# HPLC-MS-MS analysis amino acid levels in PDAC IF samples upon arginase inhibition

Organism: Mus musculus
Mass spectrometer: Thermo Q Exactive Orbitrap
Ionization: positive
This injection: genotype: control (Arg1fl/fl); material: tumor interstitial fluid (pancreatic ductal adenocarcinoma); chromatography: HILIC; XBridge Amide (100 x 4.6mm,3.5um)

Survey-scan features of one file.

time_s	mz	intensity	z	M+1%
447	248.1695	1.3e5	-	-
447	219.1364	1.3e5	-	-
447	233.0421	1.1e5	-	-
447	132.1376	1.1e5	-	-
447	181.1330	1.1e5	-	-
447	175.0712	8.1e4	-	-
447	260.1254	7.1e4	-	-
447	172.1191	7.1e4	-	-
447	204.1705	6.8e4	-	-
447	337.1421	6.4e4	-	-
447	157.0967	5.4e4	-	-
447	136.0758	4.8e4	-	-
447	422.1945	4.4e4	-	-
447	246.7840	4.2e4	-	-
449	302.1454	8.7e5	1	13
449	266.0744	5.8e5	1	12
449	158.1649	3.3e5	-	-
449	139.1297	1.9e5	-	-
449	132.0904	1.6e5	-	-
449	217.0681	1.6e5	-	-
449	203.0316	1.5e5	-	-
449	101.1072	1.4e5	-	-
449	240.1202	9.9e4	-	-
449	85.0275	8.0e4	-	-
449	260.1491	5.0e4	-	-
450	118.1224	7.0e5	1	8
450	148.0966	4.6e5	-	-
450	137.1122	2.5e5	-	-
450	274.1646	1.9e5	-	-
450	192.1225	1.5e5	-	-
450	74.0866	1.3e5	-	-
450	256.0948	1.2e5	-	-
450	419.1570	7.9e4	-	-
450	142.0859	6.7e4	-	-
450	116.8908	6.1e4	-	-
450	115.0502	5.5e4	-	-
450	186.1120	5.4e4	-	-
450	91.0582	5.3e4	-	-
450	237.0865	4.4e4	-	-
452	132.0973	8.7e5	-	-
452	327.1405	8.1e5	-	-
452	276.1802	7.8e5	1	13
452	175.0015	6.7e5	-	-
452	246.1333	6.7e5	1	9
452	159.0277	3.0e5	-	-
452	473.2634	2.3e5	-	-
452	318.1905	1.8e5	-	-
452	195.0986	1.2e5	-	-
452	102.0912	9.6e4	-	-
452	114.0549	9.4e4	-	-
452	342.2378	7.1e4	-	-
452	172.8513	4.4e4	-	-
453	138.1218	6.4e5	-	-
453	141.1231	5.5e5	-	-
453	342.2744	2.0e5	-	-
453	278.1135	1.2e5	-	-
453	368.1810	9.5e4	-	-
453	69.0699	8.7e4	-	-
453	300.0955	8.1e4	-	-
453	203.1391	7.1e4	-	-
453	140.1076	4.9e4	-	-
454	199.0566	7.4e5	-	-
454	260.0528	7.2e5	1	8
454	183.0827	6.4e5	-	-
454	176.0656	5.8e5	-	-
454	129.1385	5.7e5	-	-
454	80.9478	4.5e5	-	-
454	98.9187	3.0e5	-	-
454	214.9478	2.9e5	-	-
454	190.1547	2.0e5	-	-
454	155.0103	1.9e5	-	-
454	91.1131	1.8e5	-	-
454	112.1120	1.5e5	-	-
454	82.9448	1.5e5	-	-
454	198.9740	1.5e5	-	-
454	230.9218	1.3e5	-	-
454	121.0397	1.3e5	-	-
454	121.9742	1.2e5	-	-
454	158.0122	1.1e5	-	-
454	221.0919	1.0e5	-	-
454	257.0531	1.0e5	-	-
454	265.1544	8.0e4	-	-
454	170.8542	7.5e4	-	-
454	182.0808	6.5e4	-	-
454	174.1485	6.2e4	-	-
454	176.9922	6.0e4	-	-
454	172.1329	5.8e4	-	-
454	197.9601	5.6e4	-	-
454	154.2154	5.2e4	-	-
454	137.1071	4.7e4	-	-
454	280.0960	4.5e4	-	-
454	187.1075	4.5e4	-	-
456	192.0394	6.2e5	1	8
456	166.9506	5.7e5	-	-
456	244.0789	4.6e5	-	-
456	192.1015	3.3e5	-	-
456	219.0972	2.9e5	-	-
456	215.0305	2.8e5	-	-
456	208.0135	2.6e5	-	-
456	156.0641	2.2e5	-	-
456	246.0945	1.5e5	-	-
456	216.2068	1.4e5	-	-
456	138.3579	1.2e5	-	-
456	225.0716	1.2e5	-	-
456	215.1388	1.1e5	-	-
456	223.0579	9.5e4	-	-
456	127.0865	9.2e4	-	-
456	182.0266	8.4e4	-	-
456	236.9977	6.8e4	-	-
456	223.2728	6.3e4	-	-
456	152.9749	6.0e4	-	-
456	228.2321	4.2e4	-	-
457	150.9766	8.5e5	-	-
457	215.2227	5.2e5	-	-
457	165.0507	5.1e5	-	-
457	211.2730	4.5e5	-	-
457	146.0186	2.1e5	-	-
457	81.9878	1.8e5	-	-
457	94.9295	1.7e5	-	-
457	222.0968	1.7e5	-	-
457	224.1125	1.6e5	-	-
457	138.1052	1.2e5	-	-
457	242.0525	1.1e5	-	-
457	122.9244	1.1e5	-	-
457	168.9487	8.8e4	-	-
457	90.9766	8.7e4	-	-
457	184.0454	8.0e4	-	-
457	169.0969	7.7e4	-	-
457	195.1126	7.2e4	-	-
457	88.1120	7.0e4	-	-
457	114.1277	5.6e4	-	-
457	82.0263	5.6e4	-	-
457	204.2200	5.3e4	-	-
457	354.2375	5.0e4	-	-
459	209.9958	8.6e5	-	-
459	200.0356	8.4e5	-	-
459	194.0219	8.4e5	-	-
459	322.0541	4.7e5	-	-
459	231.9835	3.9e5	-	-
459	216.1703	3.6e5	-	-
459	225.9696	3.2e5	-	-
459	306.0802	2.2e5	-	-
459	204.0864	2.1e5	-	-
459	392.1491	1.4e5	-	-
459	398.1628	1.4e5	-	-
459	248.0261	1.2e5	-	-
459	183.1581	1.1e5	-	-
459	171.1127	1.0e5	-	-
459	295.0659	9.7e4	-	-
459	291.9966	9.7e4	-	-
459	96.0443	8.3e4	-	-
459	108.0807	8.0e4	-	-
459	122.9643	8.0e4	-	-
459	63.0172	5.1e4	-	-
459	270.0077	5.0e4	-	-
460	157.0712	5.5e5	-	-
460	263.2437	4.3e5	-	-
460	255.1840	3.8e5	-	-
460	102.0549	3.4e5	-	-
460	138.9381	1.9e5	-	-
460	157.0641	1.6e5	-	-
460	107.0651	1.5e5	-	-
460	251.1959	1.4e5	-	-
460	289.9420	1.1e5	-	-
460	201.1594	1.1e5	-	-
460	300.1201	8.3e4	-	-
460	62.0602	8.0e4	-	-
460	343.0693	7.9e4	-	-
460	311.0338	6.7e4	-	-
460	61.0105	6.0e4	-	-
462	118.0943	7.5e5	-	-
462	177.1367	6.9e5	-	-
462	118.0786	6.8e5	-	-
462	118.0762	6.2e5	-	-
462	155.0747	5.9e5	-	-
462	115.0866	5.7e5	-	-
462	320.3014	5.3e5	1	19
462	245.1492	4.3e5	-	-
462	140.0443	3.6e5	-	-
462	151.0577	3.2e5	-	-
462	118.6857	2.4e5	-	-
462	157.0783	2.2e5	-	-
462	142.0721	1.4e5	-	-
462	185.0210	1.4e5	-	-
462	254.0398	1.3e5	-	-
462	273.9681	1.1e5	-	-
462	117.9074	1.1e5	-	-
462	419.3142	1.0e5	-	-
462	63.0173	8.0e4	-	-
462	328.3515	7.7e4	-	-
462	283.9280	7.4e4	-	-
462	289.0524	7.2e4	-	-
462	168.0897	6.9e4	-	-
463	176.1471	4.0e5	-	-
463	118.6876	3.8e5	-	-
463	117.4886	3.5e5	-	-
463	176.1327	3.5e5	-	-
463	158.0761	2.8e5	-	-
463	117.4914	2.4e5	-	-
463	118.6839	1.2e5	-	-
